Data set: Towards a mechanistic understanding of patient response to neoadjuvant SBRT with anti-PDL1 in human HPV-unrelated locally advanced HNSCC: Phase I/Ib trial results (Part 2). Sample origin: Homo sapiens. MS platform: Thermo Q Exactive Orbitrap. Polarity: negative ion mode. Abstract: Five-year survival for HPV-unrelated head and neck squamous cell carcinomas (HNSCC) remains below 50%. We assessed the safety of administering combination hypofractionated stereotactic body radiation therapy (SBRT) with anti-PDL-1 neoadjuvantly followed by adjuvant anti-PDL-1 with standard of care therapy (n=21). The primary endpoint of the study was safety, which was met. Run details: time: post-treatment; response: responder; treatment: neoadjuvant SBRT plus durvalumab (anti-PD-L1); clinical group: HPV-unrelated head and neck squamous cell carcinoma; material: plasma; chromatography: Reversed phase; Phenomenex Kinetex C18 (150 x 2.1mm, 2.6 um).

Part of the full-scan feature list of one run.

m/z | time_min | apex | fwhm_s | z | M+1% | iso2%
143.914 | 3.86 | 1.6e4 | 9 | - | - | -
217.108 | 3.86 | 1.3e4 | 9 | - | - | -
248.973 | 3.86 | 1.3e4 | 5 | - | - | -
98.965 | 3.86 | 1.3e4 | 13 | - | - | -
202.949 | 3.86 | 1.1e4 | 9 | - | - | -
131.060 | 3.86 | 1.0e4 | 21 | - | - | -
256.846 | 3.86 | 9.7e3 | 10 | - | - | -
158.892 | 3.87 | 1.8e5 | 9 | - | - | -
138.018 | 3.87 | 2.1e4 | 14 | - | - | -
346.055 | 3.87 | 1.3e4 | 17 | - | - | -
105.018 | 3.87 | 1.2e4 | 12 | - | - | -
118.997 | 3.88 | 1.1e4 | 7 | - | - | -
595.493 | 3.88 | 1.0e4 | 3 | - | - | -
262.818 | 3.89 | 1.1e4 | 3 | - | - | -
95.979 | 3.89 | 7.6e4 | 27 | - | - | -
181.013 | 3.89 | 1.2e4 | 9 | - | - | -
300.098 | 3.89 | 1.1e4 | 5 | - | - | -
264.952 | 3.89 | 1.0e4 | 7 | - | - | -
130.997 | 3.89 | 9.6e3 | 3 | - | - | -
114.055 | 3.89 | 8.9e3 | 5 | - | - | -
153.029 | 3.89 | 8.7e3 | 4 | - | - | -
80.010 | 3.90 | 1.8e4 | 8 | - | - | -
134.059 | 3.90 | 8.6e3 | 5 | - | - | -
78.958 | 3.91 | 1.2e5 | 15 | - | - | -
161.099 | 3.91 | 4.6e4 | 13 | - | - | -
133.013 | 3.91 | 3.7e4 | 11 | - | - | -
329.030 | 3.91 | 3.1e4 | 16 | - | - | -
240.076 | 3.91 | 2.7e4 | 13 | - | - | -
156.004 | 3.91 | 1.0e4 | 5 | - | - | -
174.886 | 3.91 | 9.7e3 | 2 | - | - | -
137.891 | 3.91 | 2.0e5 | 12 | - | - | -
173.008 | 3.91 | 9.4e4 | 13 | - | - | -
237.871 | 3.91 | 6.1e4 | 19 | - | - | -
138.889 | 3.91 | 6.0e4 | 12 | - | - | -
196.894 | 3.91 | 3.5e4 | 9 | - | - | -
312.927 | 3.91 | 1.8e4 | 17 | - | - | -
213.185 | 3.91 | 1.7e4 | 17 | - | - | -
66.010 | 3.91 | 1.6e4 | 17 | - | - | -
198.953 | 3.91 | 8.9e3 | 3 | - | - | -
132.019 | 3.91 | 8.0e3 | 4 | - | - | -
155.081 | 3.91 | 8.0e3 | 7 | - | - | -
126.030 | 3.91 | 7.3e3 | 2 | - | - | -
299.958 | 3.92 | 1.8e4 | 13 | - | - | -
372.970 | 3.92 | 1.0e4 | 5 | - | - | -
674.181 | 3.92 | 8.8e3 | 4 | - | - | -
310.978 | 3.93 | 9.7e3 | 7 | - | - | -
164.894 | 3.93 | 1.9e5 | 25 | - | - | -
238.870 | 3.93 | 5.5e4 | 25 | - | - | -
156.959 | 3.93 | 3.0e4 | 9 | - | - | -
171.910 | 3.93 | 1.5e4 | 8 | - | - | -
293.997 | 3.93 | 1.5e4 | 6 | - | - | -
112.011 | 3.93 | 1.3e4 | 10 | - | - | -
103.029 | 3.93 | 1.2e4 | 18 | - | - | -
292.944 | 3.93 | 1.1e4 | 9 | - | - | -
288.950 | 3.93 | 8.5e3 | 2 | - | - | -
150.055 | 3.93 | 7.3e3 | 6 | - | - | -
216.853 | 3.94 | 2.0e5 | 11 | - | - | -
290.945 | 3.94 | 9.0e4 | 9 | - | - | -
294.993 | 3.94 | 5.5e4 | 9 | - | - | -
200.949 | 3.94 | 3.3e4 | 9 | - | - | -
632.172 | 3.94 | 1.7e4 | 8 | - | - | -
273.942 | 3.94 | 1.6e4 | 6 | - | - | -
180.841 | 3.94 | 1.3e4 | 9 | - | - | -
220.913 | 3.94 | 8.2e3 | 2 | - | - | -
184.954 | 3.95 | 1.2e5 | 9 | - | - | -
217.853 | 3.95 | 4.8e4 | 12 | - | - | -
174.946 | 3.95 | 3.1e4 | 32 | - | - | -
199.169 | 3.95 | 3.0e4 | 16 | - | - | -
140.964 | 3.95 | 2.0e4 | 9 | - | - | -
202.928 | 3.95 | 2.0e4 | 11 | - | - | -
161.912 | 3.95 | 1.5e4 | 10 | - | - | -
218.852 | 3.95 | 1.4e4 | 10 | - | - | -
149.060 | 3.95 | 1.1e4 | 7 | - | - | -
98.954 | 3.95 | 7.8e3 | 3 | - | - | -
294.831 | 3.96 | 1.3e5 | 7 | 1 | 28 | 11
96.976 | 3.96 | 3.8e4 | 24 | - | - | -
214.859 | 3.96 | 2.4e4 | 11 | - | - | -
292.837 | 3.96 | 1.9e4 | 5 | - | - | -
234.819 | 3.96 | 1.7e4 | 7 | - | - | -
185.954 | 3.96 | 1.4e4 | 5 | - | - | -
291.946 | 3.96 | 1.1e4 | 6 | - | - | -
172.070 | 3.96 | 8.8e3 | 11 | - | - | -
237.098 | 3.96 | 7.2e3 | 2 | - | - | -
426.022 | 3.97 | 2.8e4 | 31 | - | - | -
216.013 | 3.97 | 9.1e3 | 5 | - | - | -
96.983 | 3.97 | 1.5e4 | 14 | - | - | -
159.938 | 3.97 | 1.2e4 | 6 | - | - | -
115.014 | 3.97 | 8.1e3 | 5 | - | - | -
104.034 | 3.97 | 7.7e3 | 6 | - | - | -
227.041 | 3.98 | 9.3e3 | 3 | - | - | -
114.055 | 3.98 | 8.8e3 | 8 | - | - | -
130.050 | 3.98 | 8.6e3 | 2 | - | - | -
111.044 | 3.99 | 7.6e3 | 4 | - | - | -
166.890 | 3.99 | 7.5e3 | 4 | - | - | -
161.893 | 4.00 | 2.0e5 | 25 | - | - | -
244.939 | 4.00 | 7.3e4 | 9 | - | - | -
196.909 | 4.00 | 3.1e4 | 29 | - | - | -
505.988 | 4.00 | 1.8e4 | 14 | - | - | -
97.028 | 4.00 | 1.1e4 | 3 | - | - | -
123.066 | 4.00 | 1.1e4 | 5 | - | - | -
123.007 | 4.00 | 9.7e3 | 12 | - | - | -
140.001 | 4.00 | 8.7e3 | 5 | - | - | -
89.013 | 4.01 | 7.9e4 | 24 | - | - | -
346.993 | 4.01 | 4.5e4 | 24 | - | - | -
207.105 | 4.01 | 2.0e4 | 18 | - | - | -
434.724 | 4.01 | 1.8e4 | 16 | - | - | -
115.989 | 4.01 | 1.8e4 | 23 | - | - | -
210.925 | 4.01 | 1.7e4 | 18 | - | - | -
178.843 | 4.01 | 1.6e4 | 9 | - | - | -
138.895 | 4.01 | 1.2e4 | 8 | - | - | -
108.038 | 4.01 | 1.2e4 | 16 | - | - | -
340.796 | 4.01 | 1.2e4 | 9 | - | - | -
158.949 | 4.01 | 1.1e4 | 12 | - | - | -
165.055 | 4.01 | 9.8e3 | 5 | - | - | -
155.946 | 4.01 | 7.2e3 | 6 | - | - | -
144.974 | 4.01 | 9.1e3 | 8 | - | - | -
116.042 | 4.01 | 8.4e3 | 5 | - | - | -
165.066 | 4.01 | 7.2e3 | 8 | - | - | -
131.035 | 4.02 | 1.1e5 | 17 | - | - | -
146.054 | 4.02 | 1.7e4 | 18 | - | - | -
129.044 | 4.02 | 1.7e4 | 21 | - | - | -
196.062 | 4.02 | 1.1e4 | 16 | - | - | -
158.054 | 4.02 | 1.0e4 | 3 | - | - | -
119.043 | 4.03 | 1.5e4 | 23 | - | - | -
208.934 | 4.04 | 9.1e3 | 3 | - | - | -
195.905 | 4.06 | 1.5e5 | 17 | - | - | -
192.910 | 4.06 | 6.5e4 | 10 | - | - | -
117.044 | 4.06 | 2.7e4 | 23 | - | - | -
176.082 | 4.06 | 1.7e4 | 12 | - | - | -
143.035 | 4.06 | 1.6e4 | 23 | - | - | -
169.051 | 4.06 | 1.5e4 | 17 | - | - | -
162.077 | 4.06 | 1.4e4 | 14 | - | - | -
200.057 | 4.06 | 1.3e4 | 13 | - | - | -
123.066 | 4.06 | 1.3e4 | 9 | - | - | -
152.082 | 4.06 | 1.2e4 | 22 | - | - | -
199.062 | 4.06 | 1.2e4 | 15 | - | - | -
230.104 | 4.06 | 1.2e4 | 8 | - | - | -
128.979 | 4.06 | 1.1e4 | 10 | - | - | -
215.093 | 4.06 | 9.0e3 | 4 | - | - | -
132.038 | 4.06 | 7.6e3 | 9 | - | - | -
100.984 | 4.06 | 8.1e4 | 23 | - | - | -
272.883 | 4.06 | 6.3e4 | 16 | - | - | -
220.913 | 4.06 | 1.5e4 | 14 | - | - | -
273.883 | 4.06 | 1.4e4 | 16 | - | - | -
228.088 | 4.06 | 1.3e4 | 17 | - | - | -
273.023 | 4.06 | 1.1e4 | 18 | - | - | -
218.068 | 4.06 | 7.0e3 | 4 | - | - | -
99.005 | 4.07 | 1.5e5 | 23 | - | - | -
164.977 | 4.07 | 2.1e4 | 7 | - | - | -
108.044 | 4.07 | 1.8e4 | 27 | - | - | -
169.011 | 4.07 | 1.3e4 | 15 | - | - | -
174.886 | 4.07 | 1.1e4 | 16 | - | - | -
138.909 | 4.08 | 2.8e4 | 26 | - | - | -
198.965 | 4.08 | 1.6e4 | 9 | - | - | -
156.954 | 4.09 | 2.0e4 | 13 | - | - | -
122.966 | 4.09 | 1.4e4 | 9 | - | - | -
162.959 | 4.09 | 4.6e4 | 8 | - | - | -
181.008 | 4.09 | 3.3e4 | 8 | - | - | -
232.965 | 4.09 | 2.4e4 | 9 | - | - | -
92.926 | 4.09 | 2.3e4 | 15 | - | - | -
158.046 | 4.09 | 1.9e4 | 22 | - | - | -
180.925 | 4.09 | 1.8e4 | 8 | - | - | -
228.931 | 4.09 | 1.8e4 | 7 | - | - | -
178.902 | 4.09 | 1.7e4 | 13 | - | - | -
150.961 | 4.09 | 1.4e4 | 10 | - | - | -
118.950 | 4.09 | 1.3e4 | 21 | - | - | -
164.065 | 4.09 | 1.1e4 | 8 | - | - | -
166.956 | 4.09 | 1.1e4 | 6 | - | - | -
204.088 | 4.09 | 1.1e4 | 19 | - | - | -
151.069 | 4.09 | 1.0e4 | 18 | - | - | -
149.071 | 4.09 | 9.3e3 | 12 | - | - | -
142.995 | 4.09 | 8.4e3 | 3 | - | - | -
166.993 | 4.10 | 5.6e4 | 9 | - | - | -
190.954 | 4.10 | 4.3e4 | 8 | - | - | -
156.920 | 4.10 | 3.4e4 | 25 | - | - | -
193.072 | 4.10 | 2.6e4 | 15 | - | - | -
128.003 | 4.10 | 2.5e4 | 10 | - | - | -
295.004 | 4.10 | 2.1e4 | 9 | - | - | -
94.924 | 4.10 | 1.7e4 | 14 | - | - | -
118.968 | 4.10 | 1.2e4 | 9 | - | - | -
209.004 | 4.10 | 1.1e4 | 6 | - | - | -
114.988 | 4.10 | 8.0e3 | 6 | - | - | -
116.971 | 4.11 | 3.2e4 | 10 | - | - | -
164.956 | 4.11 | 2.9e4 | 11 | - | - | -
204.970 | 4.11 | 2.9e4 | 8 | - | - | -
206.897 | 4.11 | 2.0e4 | 8 | - | - | -
178.972 | 4.11 | 1.7e4 | 10 | - | - | -
246.981 | 4.11 | 1.3e4 | 7 | - | - | -
182.988 | 4.11 | 1.2e4 | 4 | - | - | -
208.920 | 4.11 | 1.0e4 | 8 | - | - | -
222.936 | 4.11 | 1.0e4 | 11 | - | - | -
119.035 | 4.11 | 7.8e3 | 3 | - | - | -
213.001 | 4.11 | 1.2e5 | 19 | 1 | 8 | -
176.983 | 4.11 | 9.0e4 | 15 | - | - | -
218.949 | 4.11 | 4.8e4 | 8 | - | - | -
234.983 | 4.11 | 2.6e4 | 10 | - | - | -
104.952 | 4.11 | 2.0e4 | 12 | - | - | -
188.938 | 4.11 | 2.0e4 | 9 | - | - | -
259.007 | 4.11 | 1.7e4 | 13 | - | - | -
124.058 | 4.11 | 1.7e4 | 19 | - | - | -
207.088 | 4.11 | 1.1e4 | 15 | - | - | -
93.021 | 4.11 | 9.7e3 | 15 | - | - | -
272.957 | 4.11 | 9.5e3 | 6 | - | - | -
110.969 | 4.11 | 8.4e3 | 4 | - | - | -
134.972 | 4.12 | 1.2e5 | 13 | - | - | -
163.061 | 4.12 | 1.1e5 | 17 | - | - | -
152.977 | 4.12 | 7.5e4 | 10 | - | - | -
102.955 | 4.12 | 6.1e4 | 11 | - | - | -
104.024 | 4.12 | 6.1e4 | 25 | - | - | -
166.061 | 4.12 | 4.0e4 | 24 | - | - | -
111.055 | 4.12 | 3.5e4 | 22 | - | - | -
142.019 | 4.12 | 2.9e4 | 10 | - | - | -
184.949 | 4.12 | 2.7e4 | 9 | - | - | -
151.061 | 4.12 | 2.1e4 | 15 | - | - | -
124.039 | 4.12 | 2.1e4 | 27 | - | - | -
194.988 | 4.12 | 1.9e4 | 11 | - | - | -
128.958 | 4.12 | 1.9e4 | 11 | - | - | -
192.077 | 4.12 | 1.8e4 | 19 | - | - | -
214.073 | 4.12 | 1.7e4 | 14 | - | - | -
117.003 | 4.12 | 1.5e4 | 25 | - | - | -
168.077 | 4.12 | 1.4e4 | 16 | - | - | -
156.990 | 4.12 | 1.3e4 | 12 | - | - | -
163.966 | 4.12 | 1.1e4 | 13 | - | - | -
184.915 | 4.12 | 1.1e4 | 12 | - | - | -
140.001 | 4.12 | 9.9e3 | 14 | - | - | -
164.963 | 4.12 | 9.4e3 | 13 | - | - | -
139.069 | 4.12 | 8.3e3 | 3 | - | - | -
160.050 | 4.13 | 4.2e4 | 15 | - | - | -
144.922 | 4.13 | 2.9e4 | 13 | - | - | -
112.050 | 4.13 | 1.5e4 | 17 | - | - | -
147.019 | 4.13 | 9.8e3 | 18 | - | - | -
154.050 | 4.13 | 7.8e3 | 5 | - | - | -
148.050 | 4.14 | 1.8e5 | 16 | 1 | 8 | -
178.061 | 4.14 | 4.1e4 | 18 | - | - | -
83.031 | 4.14 | 3.5e4 | 26 | - | - | -
74.960 | 4.14 | 3.4e4 | 16 | - | - | -
179.056 | 4.14 | 2.8e4 | 15 | - | - | -
137.045 | 4.14 | 2.4e4 | 21 | - | - | -
153.066 | 4.14 | 1.6e4 | 24 | - | - | -
137.054 | 4.14 | 1.6e4 | 15 | - | - | -
203.057 | 4.14 | 1.4e4 | 12 | - | - | -
167.056 | 4.14 | 1.3e4 | 14 | - | - | -
122.974 | 4.14 | 1.0e4 | 18 | - | - | -
218.068 | 4.14 | 9.2e3 | 6 | - | - | -
162.967 | 4.14 | 1.9e5 | 15 | - | - | -
140.985 | 4.14 | 1.8e5 | 31 | - | - | -
149.046 | 4.14 | 5.7e4 | 15 | - | - | -
94.028 | 4.14 | 5.4e4 | 20 | - | - | -
135.055 | 4.14 | 4.9e4 | 26 | - | - | -
190.073 | 4.14 | 2.2e4 | 18 | - | - | -
174.066 | 4.14 | 2.2e4 | 14 | - | - | -
254.961 | 4.14 | 2.0e4 | 16 | - | - | -
176.045 | 4.14 | 1.9e4 | 15 | - | - | -
158.035 | 4.14 | 1.7e4 | 11 | - | - | -
180.077 | 4.14 | 1.6e4 | 16 | - | - | -
180.972 | 4.14 | 1.6e4 | 11 | - | - | -
238.833 | 4.14 | 1.6e4 | 15 | - | - | -
139.061 | 4.14 | 1.4e4 | 12 | - | - | -
76.957 | 4.14 | 1.3e4 | 12 | - | - | -
181.072 | 4.14 | 1.3e4 | 13 | - | - | -
154.927 | 4.14 | 1.2e4 | 17 | - | - | -
178.962 | 4.14 | 1.2e4 | 16 | - | - | -
171.076 | 4.14 | 1.0e4 | 16 | - | - | -
130.086 | 4.14 | 1.0e4 | 3 | - | - | -
99.055 | 4.14 | 9.4e3 | 16 | - | - | -
290.945 | 4.14 | 9.1e3 | 16 | - | - | -
154.935 | 4.14 | 9.0e3 | 20 | - | - | -
200.903 | 4.14 | 8.9e3 | 4 | - | - | -
165.055 | 4.14 | 8.2e3 | 8 | - | - | -
142.948 | 4.14 | 8.0e3 | 5 | - | - | -
280.989 | 4.15 | 2.8e4 | 10 | - | - | -
191.056 | 4.15 | 2.2e4 | 17 | - | - | -
248.978 | 4.15 | 1.7e4 | 24 | - | - | -
151.050 | 4.16 | 4.2e4 | 22 | - | - | -
152.938 | 4.16 | 2.5e4 | 18 | - | - | -
240.945 | 4.16 | 2.4e4 | 13 | - | - | -
270.960 | 4.16 | 1.5e4 | 19 | - | - | -
188.057 | 4.16 | 1.5e4 | 18 | - | - | -
172.051 | 4.16 | 1.3e4 | 20 | - | - | -
177.041 | 4.16 | 1.2e4 | 20 | - | - | -
217.072 | 4.16 | 1.2e4 | 17 | - | - | -
176.057 | 4.16 | 1.0e4 | 7 | - | - | -
145.097 | 4.16 | 1.0e4 | 10 | - | - | -
165.066 | 4.16 | 9.4e3 | 2 | - | - | -
196.072 | 4.16 | 9.3e3 | 13 | - | - | -
92.013 | 4.16 | 9.0e3 | 18 | - | - | -
155.946 | 4.16 | 8.8e3 | 23 | - | - | -
125.071 | 4.16 | 8.5e3 | 5 | - | - | -
126.066 | 4.16 | 8.4e3 | 12 | - | - | -
194.939 | 4.16 | 1.7e4 | 17 | - | - | -
142.974 | 4.16 | 1.4e4 | 12 | - | - | -
232.083 | 4.16 | 8.8e3 | 9 | - | - | -
190.887 | 4.16 | 7.6e3 | 2 | - | - | -
190.061 | 4.17 | 1.2e4 | 18 | - | - | -
157.011 | 4.17 | 1.1e4 | 11 | - | - | -
142.061 | 4.17 | 1.1e4 | 18 | - | - | -
118.028 | 4.17 | 7.2e3 | 11 | - | - | -
142.995 | 4.17 | 6.7e3 | 3 | - | - | -
125.059 | 4.18 | 7.1e3 | 5 | - | - | -
166.956 | 4.18 | 6.7e3 | 2 | - | - | -
208.072 | 4.20 | 6.3e3 | 3 | - | - | -
173.956 | 4.21 | 2.2e4 | 44 | - | - | -
156.004 | 4.21 | 7.4e3 | 3 | - | - | -
231.937 | 4.22 | 2.9e4 | 21 | - | - | -
115.002 | 4.22 | 1.1e4 | 4 | - | - | -
141.984 | 4.22 | 8.7e3 | 21 | - | - | -
402.994 | 4.22 | 7.5e3 | 17 | - | - | -
184.985 | 4.22 | 6.6e3 | 8 | - | - | -
125.023 | 4.22 | 7.8e3 | 4 | - | - | -
153.041 | 4.23 | 6.6e3 | 7 | - | - | -
93.020 | 4.23 | 5.7e3 | 7 | - | - | -
133.013 | 4.24 | 7.7e3 | 5 | - | - | -
131.045 | 4.24 | 7.5e3 | 5 | - | - | -
346.055 | 4.24 | 6.8e3 | 10 | - | - | -
111.044 | 4.24 | 6.8e3 | 5 | - | - | -
117.019 | 4.26 | 9.4e3 | 6 | - | - | -
145.014 | 4.26 | 7.5e3 | 3 | - | - | -
338.988 | 4.26 | 5.9e3 | 10 | - | - | -
142.982 | 4.27 | 6.1e3 | 9 | - | - | -
121.014 | 4.27 | 5.0e3 | 4 | - | - | -
115.002 | 4.28 | 8.9e3 | 5 | - | - | -
165.055 | 4.28 | 6.1e3 | 5 | - | - | -
568.771 | 4.29 | 7.7e3 | 4 | - | - | -
136.990 | 4.31 | 5.6e3 | 7 | - | - | -
173.056 | 4.32 | 5.4e3 | 3 | - | - | -
131.045 | 4.33 | 8.5e3 | 4 | - | - | -
110.974 | 4.34 | 7.2e3 | 37 | - | - | -
145.061 | 4.34 | 7.2e3 | 12 | - | - | -
152.034 | 4.34 | 6.9e3 | 8 | - | - | -
171.040 | 4.34 | 6.2e3 | 13 | - | - | -
196.894 | 4.34 | 6.0e3 | 7 | - | - | -
180.925 | 4.34 | 5.2e3 | 4 | - | - | -
93.000 | 4.34 | 4.9e3 | 5 | - | - | -
83.049 | 4.35 | 4.9e3 | 5 | - | - | -
75.027 | 4.35 | 4.7e3 | 2 | - | - | -
133.014 | 4.36 | 5.0e3 | 2 | - | - | -
100.014 | 4.36 | 4.9e3 | 8 | - | - | -
96.976 | 4.37 | 2.5e4 | 23 | - | - | -
139.075 | 4.37 | 6.0e3 | 3 | - | - | -
125.023 | 4.37 | 5.9e3 | 9 | - | - | -
190.061 | 4.37 | 5.8e3 | 3 | - | - | -
312.927 | 4.37 | 4.7e3 | 5 | - | - | -
130.058 | 4.37 | 4.5e3 | 3 | - | - | -
163.966 | 4.38 | 5.5e3 | 3 | - | - | -
154.013 | 4.38 | 4.4e3 | 2 | - | - | -
117.019 | 4.39 | 7.1e3 | 4 | - | - | -
154.927 | 4.39 | 6.0e3 | 4 | - | - | -
127.995 | 4.40 | 4.7e3 | 4 | - | - | -
158.071 | 4.41 | 5.2e3 | 4 | - | - | -
152.082 | 4.41 | 3.6e3 | 3 | - | - | -
136.897 | 4.42 | 8.7e3 | 5 | - | - | -
106.016 | 4.42 | 6.2e3 | 6 | - | - | -
138.055 | 4.42 | 5.8e3 | 9 | - | - | -
106.003 | 4.42 | 4.9e3 | 6 | - | - | -
161.099 | 4.42 | 4.7e3 | 3 | - | - | -
83.012 | 4.43 | 5.8e3 | 25 | - | - | -
154.935 | 4.43 | 7.0e3 | 9 | - | - | -
214.948 | 4.43 | 5.5e3 | 4 | - | - | -
118.950 | 4.43 | 5.3e3 | 7 | - | - | -
96.031 | 4.43 | 5.2e3 | 21 | - | - | -
125.927 | 4.43 | 4.9e3 | 8 | - | - | -
213.149 | 4.43 | 4.6e3 | 4 | - | - | -
123.007 | 4.44 | 5.4e3 | 4 | - | - | -
239.077 | 4.44 | 5.3e3 | 4 | - | - | -
111.038 | 4.44 | 4.8e3 | 4 | - | - | -
129.018 | 4.45 | 1.2e4 | 7 | - | - | -
217.853 | 4.45 | 6.8e3 | 25 | - | - | -
153.091 | 4.45 | 5.7e3 | 10 | - | - | -
190.061 | 4.45 | 4.6e3 | 4 | - | - | -
346.055 | 4.46 | 7.3e3 | 3 | - | - | -
174.860 | 4.46 | 5.0e3 | 4 | - | - | -
148.014 | 4.47 | 7.7e3 | 11 | - | - | -
259.007 | 4.47 | 4.9e3 | 5 | - | - | -
124.002 | 4.48 | 5.7e3 | 6 | - | - | -
140.070 | 4.48 | 6.0e3 | 20 | - | - | -
290.945 | 4.48 | 4.5e3 | 3 | - | - | -
131.045 | 4.49 | 9.4e3 | 9 | - | - | -
180.859 | 4.49 | 6.5e3 | 30 | - | - | -
168.077 | 4.49 | 6.5e3 | 33 | - | - | -
153.041 | 4.49 | 5.4e3 | 9 | - | - | -
172.061 | 4.49 | 5.3e3 | 4 | - | - | -
83.995 | 4.49 | 4.8e3 | 4 | - | - | -
181.072 | 4.50 | 4.4e3 | 5 | - | - | -
106.016 | 4.51 | 5.4e3 | 12 | - | - | -
106.003 | 4.51 | 5.2e3 | 3 | - | - | -
167.070 | 4.52 | 4.8e3 | 10 | - | - | -
143.035 | 4.52 | 7.4e3 | 16 | - | - | -
93.019 | 4.52 | 5.1e3 | 17 | - | - | -
109.022 | 4.52 | 5.1e3 | 7 | - | - | -
131.035 | 4.53 | 1.6e4 | 4 | - | - | -
129.018 | 4.53 | 1.1e4 | 17 | - | - | -
172.141 | 4.53 | 6.2e3 | 3 | - | - | -
110.969 | 4.53 | 5.3e3 | 18 | - | - | -
212.849 | 4.53 | 5.1e3 | 8 | - | - | -
161.099 | 4.53 | 5.1e3 | 4 | - | - | -
194.988 | 4.53 | 5.1e3 | 9 | - | - | -
391.021 | 4.53 | 5.0e3 | 17 | - | - | -
269.212 | 4.53 | 4.0e3 | 4 | - | - | -
131.045 | 4.54 | 9.4e3 | 10 | - | - | -
377.005 | 4.54 | 5.8e3 | 4 | - | - | -
